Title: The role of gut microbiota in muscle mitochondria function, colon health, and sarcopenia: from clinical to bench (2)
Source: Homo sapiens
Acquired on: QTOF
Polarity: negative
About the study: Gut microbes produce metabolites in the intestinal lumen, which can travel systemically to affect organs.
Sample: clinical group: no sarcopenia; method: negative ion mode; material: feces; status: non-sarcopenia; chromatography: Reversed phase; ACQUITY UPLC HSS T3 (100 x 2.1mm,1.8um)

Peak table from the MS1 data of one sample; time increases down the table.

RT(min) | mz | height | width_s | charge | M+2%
5.89 | 401.087 | 3.9e2 | 2 | - | -
5.89 | 555.291 | 3.9e2 | 3 | - | -
5.90 | 580.311 | 1.2e3 | 3 | - | -
5.90 | 454.097 | 7.3e2 | 5 | - | -
5.90 | 611.250 | 4.2e2 | 6 | - | -
5.90 | 456.094 | 4.0e2 | 4 | - | -
5.90 | 253.827 | 3.8e2 | 25 | - | -
5.90 | 490.073 | 3.1e2 | 5 | - | -
5.90 | 553.409 | 9.5e2 | 3 | - | -
5.90 | 529.365 | 6.8e2 | 3 | - | -
5.90 | 556.383 | 5.8e2 | 2 | - | -
5.90 | 409.222 | 4.5e2 | 5 | - | -
5.90 | 255.159 | 3.9e2 | 16 | - | -
5.91 | 381.191 | 1.4e3 | 3 | - | -
5.91 | 587.323 | 5.4e2 | 4 | - | -
5.91 | 508.326 | 4.1e2 | 2 | - | -
5.91 | 316.636 | 3.9e2 | 10 | - | -
5.92 | 594.290 | 9.8e2 | 3 | - | -
5.92 | 531.295 | 8.7e2 | 3 | - | -
5.92 | 426.176 | 5.1e2 | 3 | - | -
5.92 | 290.135 | 4.3e2 | 3 | - | -
5.92 | 603.261 | 4.1e2 | 2 | - | -
5.92 | 576.279 | 3.8e2 | 2 | - | -
5.92 | 387.191 | 3.6e2 | 5 | - | -
5.92 | 539.230 | 3.5e2 | 3 | - | -
5.93 | 351.217 | 9.2e2 | 4 | - | -
5.93 | 605.296 | 7.6e2 | 4 | - | -
5.93 | 224.062 | 3.0e2 | 4 | - | -
5.94 | 224.827 | 4.3e2 | 4 | - | -
5.94 | 222.838 | 3.6e2 | 4 | - | -
5.95 | 265.108 | 4.9e2 | 3 | - | -
5.95 | 355.248 | 9.4e2 | 3 | - | -
5.95 | 316.134 | 8.6e2 | 32 | - | -
5.95 | 302.101 | 4.9e2 | 21 | - | -
5.97 | 685.360 | 1.1e3 | 3 | 1 | -
5.97 | 427.178 | 5.3e2 | 6 | - | -
5.97 | 499.916 | 2.6e2 | 5 | - | -
5.98 | 515.299 | 5.9e2 | 4 | - | -
5.98 | 573.305 | 3.0e2 | 2 | - | -
5.98 | 310.094 | 2.8e2 | 3 | - | -
